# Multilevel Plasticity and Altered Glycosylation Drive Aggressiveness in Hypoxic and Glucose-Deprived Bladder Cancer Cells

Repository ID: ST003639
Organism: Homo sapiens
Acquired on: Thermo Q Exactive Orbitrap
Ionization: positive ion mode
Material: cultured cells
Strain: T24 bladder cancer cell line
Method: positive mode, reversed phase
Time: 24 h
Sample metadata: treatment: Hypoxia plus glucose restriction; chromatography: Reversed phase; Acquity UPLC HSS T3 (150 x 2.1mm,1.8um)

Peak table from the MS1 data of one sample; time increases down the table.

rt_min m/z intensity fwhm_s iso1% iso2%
14.11 520.4869 4.7e4 56 - -
14.14 85.0848 6.0e4 30 - -
14.14 89.0603 5.0e4 33 - -
14.14 124.0760 4.9e4 16 - -
14.14 137.1325 4.2e4 7 - -
14.14 769.5902 4.2e4 11 - -
14.16 481.4601 5.3e4 43 - -
14.16 500.4252 3.7e4 11 - -
14.16 178.0320 3.6e4 5 - -
14.18 90.0920 4.7e4 22 - -
14.20 548.5389 7.7e4 282 - -
14.20 538.5541 5.9e4 99 - -
14.20 592.4603 5.1e4 27 - -
14.20 151.0368 5.0e4 47 - -
14.20 600.4812 4.8e4 70 - -
14.20 614.4970 4.3e4 20 - -
14.23 794.6028 1.1e5 216 - -
14.23 628.5115 4.4e4 8 - -
14.27 781.5544 7.2e4 118 - -
14.27 632.5412 4.8e4 14 - -
14.27 242.2840 4.0e4 16 - -
14.30 809.5855 1.5e5 92 - -
14.30 585.4684 4.0e4 14 - -
14.32 135.9806 2.5e5 9 - -
14.32 125.0599 4.7e4 15 - -
14.32 214.1260 4.2e4 12 - -
14.32 130.1541 3.9e4 30 - -
14.34 690.5403 6.9e4 121 - -
14.34 550.5538 5.5e4 125 - -
14.34 680.5113 5.1e4 69 - -
14.34 186.2217 4.7e4 37 - -
14.34 560.5379 4.5e4 28 - -
14.36 135.0135 5.3e4 26 - -
14.36 574.4667 5.0e4 26 - -
14.36 81.0177 4.8e4 16 - -
14.36 86.0971 4.8e4 18 - -
14.36 136.0346 4.5e4 7 - -
14.36 724.5256 4.4e4 30 - -
14.36 111.1172 3.9e4 22 - -
14.39 81.3934 5.7e4 89 - -
14.39 728.5852 5.1e4 5 - -
14.39 153.1275 4.3e4 22 - -
14.39 447.3812 4.0e4 12 - -
14.39 188.9577 3.7e4 18 - -
14.41 136.0388 2.3e5 12 - -
14.41 159.1572 4.7e4 66 - -
14.43 570.5272 1.6e5 270 - -
14.43 559.5297 5.6e4 15 - -
14.43 528.4317 5.2e4 39 - -
14.43 514.4838 4.2e4 9 - -
14.45 766.5351 5.2e4 89 - -
14.45 479.4441 4.7e4 49 - -
14.45 154.1227 4.7e4 41 - -
14.45 469.4599 4.6e4 66 - -
14.48 135.9805 2.4e5 8 - -
14.48 161.1324 3.9e4 20 - -
14.48 550.4689 3.6e4 12 - -
14.50 581.5143 9.8e4 309 - -
14.52 640.5351 4.8e4 7 - -
14.52 155.1066 4.3e4 19 - -
14.52 125.0599 4.0e4 9 - -
14.54 136.0051 2.1e5 19 - -
14.54 518.4717 5.2e4 79 - -
14.54 174.0914 4.5e4 39 - -
14.54 89.0603 4.2e4 20 - -
14.57 811.6012 9.3e4 135 82 -
14.57 174.1356 4.4e4 68 - -
14.57 130.1642 4.4e4 33 - -
14.57 150.0434 4.3e4 35 - -
14.57 157.0835 4.1e4 15 - -
14.59 679.5084 2.2e5 96 - -
14.59 708.5427 1.3e5 98 - -
14.59 550.5104 8.4e4 234 - -
14.59 149.0599 5.1e4 15 - -
14.59 105.0703 4.5e4 30 - -
14.59 469.4414 4.3e4 9 - -
14.61 134.0636 2.0e5 58 - -
14.61 537.4119 4.3e4 12 - -
14.61 103.0951 4.2e4 33 - -
14.61 175.0814 4.2e4 28 - -
14.63 774.5971 7.4e4 173 - -
14.63 315.2528 4.5e4 16 - -
14.66 456.3625 4.6e4 20 - -
14.66 426.4096 4.6e4 12 - -
14.68 599.5203 5.9e4 62 - -
14.68 124.0760 4.2e4 24 - -
14.70 562.5103 7.1e4 161 - -
14.70 220.1822 4.8e4 18 - -
14.70 206.0998 4.0e4 14 - -
14.72 533.5288 9.0e4 281 - -
14.72 719.5758 8.6e4 154 - -
14.72 567.5148 5.4e4 11 - -
14.72 614.4967 5.2e4 38 - -
14.72 470.3784 5.0e4 62 - -
14.72 170.1539 5.0e4 22 - -
14.72 630.5259 4.9e4 39 - -
14.72 137.1325 4.7e4 11 - -
14.72 611.5196 4.3e4 34 - -
14.72 137.1070 4.3e4 30 - -
14.72 171.1381 3.9e4 11 - -
14.72 166.0486 3.7e4 16 - -
14.75 136.0392 2.0e5 8 - -
14.75 834.5978 7.8e4 116 57 -
14.75 516.4325 3.9e4 12 - -
14.75 150.0860 3.9e4 7 - -
14.77 549.5065 2.0e5 273 - -
14.77 560.5390 4.5e4 8 - -
14.77 188.9577 4.1e4 11 - -
14.79 484.4633 5.1e4 23 - -
14.79 592.4599 4.6e4 19 - -
14.79 836.6120 4.5e4 23 - -
14.79 628.5105 4.4e4 45 - -
14.79 457.4594 4.1e4 14 - -
14.79 78.5038 3.5e4 16 - -
14.81 136.0086 8.5e4 42 - -
14.86 718.5725 1.6e5 137 - -
14.86 594.5261 8.6e4 297 - -
14.86 596.4911 7.8e4 275 - -
14.88 582.5270 1.2e5 274 - -
14.88 746.6034 9.5e4 137 - -
14.88 170.1732 6.0e4 162 - -
14.88 469.4416 3.9e4 26 - -
14.88 807.5693 3.8e4 20 - -
14.88 172.1155 3.7e4 19 - -
14.91 118.0865 1.1e5 239 - -
14.91 108.0448 9.3e4 360 - -
14.91 538.5109 8.1e4 126 - -
14.91 720.5857 5.9e4 98 - -
14.91 716.5205 4.7e4 49 - -
14.91 910.2338 4.4e4 34 - -
14.91 479.4264 4.2e4 20 - -
14.91 500.4250 4.1e4 11 - -
14.91 130.1541 3.9e4 15 - -
14.93 184.0732 1.1e5 81 - -
14.93 121.9663 5.0e4 24 - -
14.93 220.1822 4.8e4 7 - -
14.93 174.0909 4.7e4 15 - -
14.93 420.3622 4.7e4 31 - -
14.93 177.1023 4.1e4 11 - -
14.95 744.5880 8.6e4 169 - -
14.95 174.1200 4.0e4 41 - -
14.95 416.4250 4.0e4 23 - -
14.97 121.0651 5.2e4 31 - -
14.97 632.5424 4.0e4 23 - -
15.00 716.5570 6.3e4 89 - -
15.00 571.5298 5.4e4 137 - -
15.00 306.2425 5.0e4 47 - -
15.00 518.4717 4.8e4 31 - -
15.00 143.1065 4.7e4 28 - -
15.00 151.0368 4.3e4 14 - -
15.00 134.0603 4.1e4 7 - -
15.02 315.2528 4.7e4 31 - -
15.02 308.2792 4.7e4 31 - -
15.02 214.1261 4.0e4 8 - -
15.04 467.4443 4.7e4 31 - -
15.04 150.0432 4.0e4 5 - -
15.04 130.1642 4.0e4 26 - -
15.06 154.1227 4.0e4 19 - -
15.09 613.1807 8.4e4 45 - -
15.09 562.5535 4.8e4 33 - -
15.09 621.5037 4.5e4 16 - -
15.09 105.0703 3.8e4 12 - -
15.11 125.0599 4.7e4 27 - -
15.11 185.1144 4.0e4 20 - -
15.13 611.5202 4.7e4 27 - -
15.15 561.5059 1.8e5 273 - -
15.15 543.5155 1.2e5 305 - -
15.15 81.3944 8.1e4 62 - -
15.15 209.1536 5.5e4 54 - -
15.15 481.4598 5.2e4 52 - -
15.15 600.4808 5.2e4 23 - -
15.15 84.5090 4.8e4 49 - -
15.15 479.4442 4.4e4 26 - -
15.15 169.1223 3.4e4 11 - -
15.18 562.4662 3.9e4 12 - -
15.18 164.1071 3.9e4 20 - -
15.18 150.0863 3.8e4 26 - -
15.20 720.5508 9.5e4 269 - -
15.20 270.2789 5.8e4 68 - -
15.20 479.4262 3.7e4 15 - -
15.20 750.5402 3.6e4 18 - -
15.22 612.1811 1.8e5 49 - -
15.22 420.3620 4.1e4 18 - -
15.22 469.4596 3.9e4 7 - -
15.22 129.1104 3.7e4 9 - -
15.24 526.5103 6.6e4 95 - -
15.24 244.1906 4.8e4 58 - -
15.24 149.0599 4.8e4 26 - -
15.24 171.1380 4.5e4 27 - -
15.27 555.5141 8.4e4 271 - -
15.27 455.4439 5.4e4 22 - -
15.29 705.5244 2.8e5 69 - -
15.29 558.5262 1.4e5 282 - -
15.29 134.0603 4.4e4 18 - -
15.29 314.1465 4.3e4 18 - -
15.29 90.0749 4.2e4 34 - -
15.29 583.5302 4.0e4 16 - -
15.29 155.1067 4.0e4 24 - -
15.29 178.0321 3.8e4 11 - -
15.29 483.4756 3.4e4 7 - -
15.31 537.5068 2.2e5 267 - -
15.31 573.5054 1.4e5 297 39 -
15.31 123.0808 4.4e4 20 - -
15.31 137.1070 4.1e4 9 - -
15.31 584.5409 4.0e4 19 - -
15.33 762.5892 2.0e5 76 - -
15.33 525.5069 1.8e5 270 - -
15.33 675.5416 1.7e5 54 - -
15.33 456.3625 4.3e4 20 - -
15.36 731.5397 1.1e5 31 - -
15.36 125.0001 5.6e4 70 - -
15.38 649.6590 1.2e5 34 - -
15.38 621.5028 4.8e4 11 - -
15.38 150.0434 3.7e4 14 - -
15.40 482.4051 4.7e4 16 - -
15.42 730.5364 2.5e5 31 - -
15.45 136.0289 2.6e5 17 - -
15.45 188.9577 4.2e4 28 - -
15.47 136.0372 1.1e5 19 - -
15.49 171.0991 2.7e5 7 - -
15.49 527.4821 2.1e5 305 - -
15.49 271.1877 1.8e5 9 - -
15.49 755.5367 1.4e5 4 - -
15.51 132.0808 2.5e5 9 - -
15.51 142.0975 2.1e5 5 - -
15.51 165.1135 2.0e5 7 - -
15.51 125.0824 2.0e5 7 - -
15.51 88.1127 1.9e5 19 - -
15.51 161.1073 1.6e5 5 - -
15.51 160.0790 1.1e5 7 - -
15.51 258.0647 8.5e4 20 - -
15.54 181.0285 2.5e5 28 - -
15.54 171.0056 2.5e5 11 - -
15.54 400.8770 2.4e5 5 - -
15.54 232.9281 2.3e5 6 - -
15.54 427.8380 2.3e5 4 - -
15.54 110.5209 2.1e5 29 - -
15.54 273.9545 2.1e5 6 - -
15.54 372.8822 2.0e5 6 - -
15.54 90.0919 1.8e5 17 - -
15.54 162.0087 1.5e5 5 - -
15.54 257.9770 1.4e5 6 - -
15.54 259.9369 1.4e5 5 - -
15.54 300.2015 1.3e5 9 - -
15.54 496.8226 1.2e5 5 - -
15.54 168.0102 9.5e4 9 - -
15.54 254.9427 8.9e4 10 - -
15.54 344.2275 8.8e4 9 - -
15.54 173.9293 8.3e4 9 - -
15.54 452.8513 7.9e4 5 - -
15.54 186.0438 7.0e4 5 - -
15.56 186.9810 2.8e5 10 - -
15.56 110.0235 2.5e5 18 - -
15.56 96.9724 2.3e5 10 - -
15.56 400.8399 2.1e5 6 - -
15.56 233.9147 2.1e5 5 - -
15.56 140.9957 1.9e5 11 - -
15.56 326.9208 1.8e5 17 - -
15.56 326.8841 1.7e5 5 - -
15.56 468.8281 1.7e5 6 - -
15.56 428.8349 1.7e5 6 - -
15.56 338.8694 1.6e5 6 - -
15.56 416.8491 1.4e5 6 - -
15.56 269.9209 1.4e5 19 - -
15.56 168.9804 1.1e5 11 - -
15.56 285.8577 1.1e5 5 - -
15.56 101.9848 1.1e5 17 - -
15.56 143.9590 9.3e4 10 - -
15.56 71.9526 7.7e4 6 - -
15.56 143.0107 6.5e4 9 - -
15.56 181.0144 6.1e4 8 - -
15.58 99.5128 2.7e5 19 - -
15.58 158.9861 2.7e5 10 - -
15.58 117.9598 2.5e5 20 - -
15.58 99.0129 2.5e5 43 - -
15.58 299.9232 1.5e5 20 - -
15.58 311.9085 1.2e5 5 - -
15.58 115.0158 1.2e5 5 - -
15.58 121.0399 1.2e5 8 - -
15.58 236.9070 9.0e4 6 - -
15.58 208.9119 7.7e4 5 - -
15.60 129.0523 2.8e5 9 - -
15.60 114.0174 2.3e5 6 - -
15.60 162.9844 2.0e5 8 - -
15.60 192.9764 1.9e5 11 - -
15.60 123.9550 1.7e5 8 - -
15.60 93.5044 1.6e5 9 - -
15.60 215.1253 1.6e5 21 - -
15.60 102.5096 1.5e5 8 - -
15.60 100.5105 1.5e5 16 - -
15.60 171.9849 1.5e5 8 - -
15.60 125.9538 1.5e5 10 - -
15.60 286.8546 1.4e5 8 - -
15.60 327.8808 1.4e5 6 - -
15.60 209.9459 1.1e5 9 - -
15.60 164.9814 1.0e5 6 - -
15.60 126.0054 9.8e4 17 - -
15.60 105.4925 9.6e4 8 - -
15.60 94.5029 9.5e4 6 - -
15.60 139.0501 9.4e4 6 - -
15.60 284.9480 9.4e4 5 - -
15.60 111.5223 9.0e4 5 - -
15.60 155.0539 8.8e4 8 - -
15.60 83.0394 7.3e4 9 - -
15.62 90.0089 2.6e5 5 - -
15.62 196.0169 2.4e5 20 - -
15.62 243.9215 1.9e5 11 - -
15.62 130.4920 1.6e5 11 - -
15.62 146.1653 1.5e5 6 - -
15.62 194.9751 1.5e5 14 - -
15.62 83.5177 1.4e5 34 - -
15.62 151.9497 1.3e5 11 - -
15.62 141.0508 1.2e5 34 - -
15.62 90.5076 1.2e5 13 - -
15.62 258.8969 1.1e5 21 - -
15.62 417.8462 1.1e5 13 - -
15.62 98.5156 1.1e5 23 - -
15.62 224.0116 9.2e4 19 - -
15.62 123.9647 9.0e4 15 - -
15.62 125.9913 8.3e4 15 - -
15.62 91.0250 7.8e4 13 - -
15.62 153.9484 7.6e4 5 - -
15.62 200.9959 6.9e4 6 - -
15.64 166.9908 2.4e5 11 - -
15.64 221.9440 2.3e5 15 - -
15.64 327.9181 2.3e5 21 - -
15.64 249.9385 2.2e5 18 - -
15.64 121.9664 2.2e5 19 - -
15.64 168.9668 2.1e5 7 - -
15.64 232.9567 2.0e5 6 - -
15.64 209.9934 2.0e5 5 - -
15.64 173.9979 1.6e5 10 - -
15.64 156.0106 1.4e5 19 - -
15.64 99.0116 1.4e5 39 - -
15.64 105.9542 1.3e5 8 - -
15.64 298.9250 1.0e5 19 - -
15.64 163.9908 8.2e4 6 - -
15.64 149.0297 7.7e4 11 - -
15.64 256.9404 7.6e4 5 - -
15.64 193.0064 7.4e4 7 - -
15.64 71.9409 6.8e4 11 - -
15.66 103.9560 2.4e5 14 - -
15.66 235.9926 2.1e5 6 - -
15.66 180.0028 2.0e5 5 - -
15.66 207.9978 1.9e5 6 - -
15.66 181.9777 1.5e5 16 - -
15.66 245.0028 1.2e5 10 - -
15.66 187.9985 1.1e5 10 - -
15.66 126.9723 1.0e5 12 - -
15.66 233.0097 9.7e4 7 - -
15.66 218.9145 8.8e4 7 - -
15.66 202.9420 8.5e4 5 - -
15.66 83.0153 8.4e4 29 - -
15.66 124.9565 8.3e4 7 - -
15.66 179.9856 7.8e4 12 - -
15.68 90.0088 2.6e5 6 - -
15.68 143.0326 2.5e5 12 - -
15.68 161.0502 2.5e5 14 - -
15.68 224.9562 2.4e5 9 - -
15.68 272.9973 1.2e5 11 - -
15.68 197.0372 1.1e5 11 - -
15.68 279.9274 1.1e5 10 - -
15.68 122.0281 1.1e5 50 - -
15.68 116.0021 1.0e5 26 - -
15.68 72.0452 8.9e4 8 - -
15.68 217.9901 7.0e4 6 - -
15.68 172.1120 6.7e4 8 - -
15.70 143.0443 2.5e5 16 - -
15.70 218.9515 2.5e5 17 - -
15.70 180.0269 2.2e5 20 - -
15.70 154.9967 1.5e5 30 - -
15.70 155.9871 1.5e5 31 - -
15.70 158.0392 1.2e5 25 - -
15.70 90.0066 1.1e5 31 - -
15.70 216.9541 1.1e5 14 - -
15.70 362.8781 9.4e4 6 - -
15.73 171.0345 2.9e5 20 - -
15.73 307.9223 2.7e5 14 - -
15.73 195.9936 2.4e5 21 - -
15.73 199.0294 1.5e5 19 - -
15.73 120.0281 1.2e5 25 - -
15.73 331.8957 9.8e4 11 - -
15.73 261.9589 9.8e4 14 - -
15.73 300.9504 9.5e4 10 - -
15.73 174.0343 8.9e4 11 - -
15.73 296.9647 8.7e4 14 - -
15.73 102.0174 7.9e4 7 - -
15.73 260.9748 7.5e4 10 - -
15.75 162.9494 2.3e5 17 - -
15.75 223.9884 1.6e5 36 - -
15.75 186.4862 1.4e5 14 - -
15.75 180.9600 1.2e5 32 - -
15.75 240.0477 1.1e5 11 - -
15.75 285.8939 1.1e5 38 - -
15.75 347.8677 9.6e4 10 - -
15.75 84.0120 9.2e4 24 - -
15.75 126.0915 8.1e4 21 - -
15.75 159.0062 7.5e4 18 - -
15.77 144.0367 2.8e5 21 - -
15.77 297.9254 2.2e5 17 - -
